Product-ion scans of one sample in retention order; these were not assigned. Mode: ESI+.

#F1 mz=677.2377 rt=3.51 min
mass	norm. int. (%)
151.0391	100
137.0601	27
622.0310	16
152.0419	11
335.1283	9
523.1745	9
551.1677	9
365.1332	9
293.0761	8
675.2192	8
337.1093	8
677.2387	8
313.1075	8
315.0914	7

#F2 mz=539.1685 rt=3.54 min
mass	norm. int. (%)
151.0394	100
539.1675	79
191.0701	30
333.1104	21
175.0766	19
321.1117	19
137.0611	19
347.1273	16
317.1181	16
349.1449	14
335.1307	12
359.1298	11
201.0907	8
390.1318	7

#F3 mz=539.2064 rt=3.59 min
mass	norm. int. (%)
151.0396	100
137.0598	85
191.0705	71
321.1128	52
317.1170	43
347.1272	35
175.0755	35
333.1129	29
335.1283	29
349.1433	24
307.0985	20
359.1286	18
187.0751	17
201.0910	16

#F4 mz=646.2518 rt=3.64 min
mass	norm. int. (%)
297.1125	100
137.0599	20
298.1150	20
335.1274	19
201.0911	18
187.0751	16
321.1115	14
333.1120	13
521.1955	8
347.1274	7
299.1245	7
175.0753	6
265.0858	6
303.1024	6

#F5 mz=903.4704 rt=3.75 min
mass	norm. int. (%)
903.4717	100
151.0396	7
463.1398	2
147.0626	1
147.0450	1
901.4569	1
259.0923	1
221.1152	1

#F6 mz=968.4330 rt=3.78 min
mass	norm. int. (%)
822.3973	100
823.3985	55
396.1824	20
968.4325	18
824.4025	17
820.3828	8
465.2357	6
151.0404	5
147.0446	5
670.3539	4
613.2872	4

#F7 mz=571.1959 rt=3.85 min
mass	norm. int. (%)
151.0390	100
137.0599	73
362.1152	40
388.1295	31
525.1883	17
389.1385	16
363.1200	15
571.1942	14
199.0739	14
432.1225	14
390.1471	14
175.0366	13
401.1384	9
138.0629	9

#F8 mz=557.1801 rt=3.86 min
mass	norm. int. (%)
557.1776	100
151.0397	14
137.0587	6
313.1058	5
177.0930	4
321.1149	4
171.1371	3
437.2696	3
333.1106	3
409.1603	3

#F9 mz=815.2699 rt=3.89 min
mass	norm. int. (%)
151.0394	100
153.0542	54
325.1072	15
662.2234	13
539.1724	12
327.0853	12
497.1638	12
815.2615	12
311.0948	11
664.2286	11
498.1604	10
351.1221	8
663.2203	8
259.0954	8

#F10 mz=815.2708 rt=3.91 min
mass	norm. int. (%)
151.0393	100
153.0557	46
327.0872	38
311.0913	27
497.1594	15
499.1721	12
662.2162	9
665.2355	8
301.1053	8
660.1998	8
328.0909	7
351.1238	7
661.2106	7
152.0424	6

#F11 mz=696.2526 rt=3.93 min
mass	norm. int. (%)
151.0390	100
339.1238	20
325.1070	12
307.0963	11
137.0618	10
309.1082	9
693.2219	9
326.1123	8
297.1070	8
233.0822	7
363.1239	7
340.1295	6
279.1061	6
551.1716	6

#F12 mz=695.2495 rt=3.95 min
mass	norm. int. (%)
151.0396	100
137.0582	18
413.2662	18
307.0961	15
693.2274	15
695.2598	10
364.1317	10
461.1689	10
259.1000	9
516.1915	8
245.0806	8
297.1136	7
325.1101	7
414.2685	7
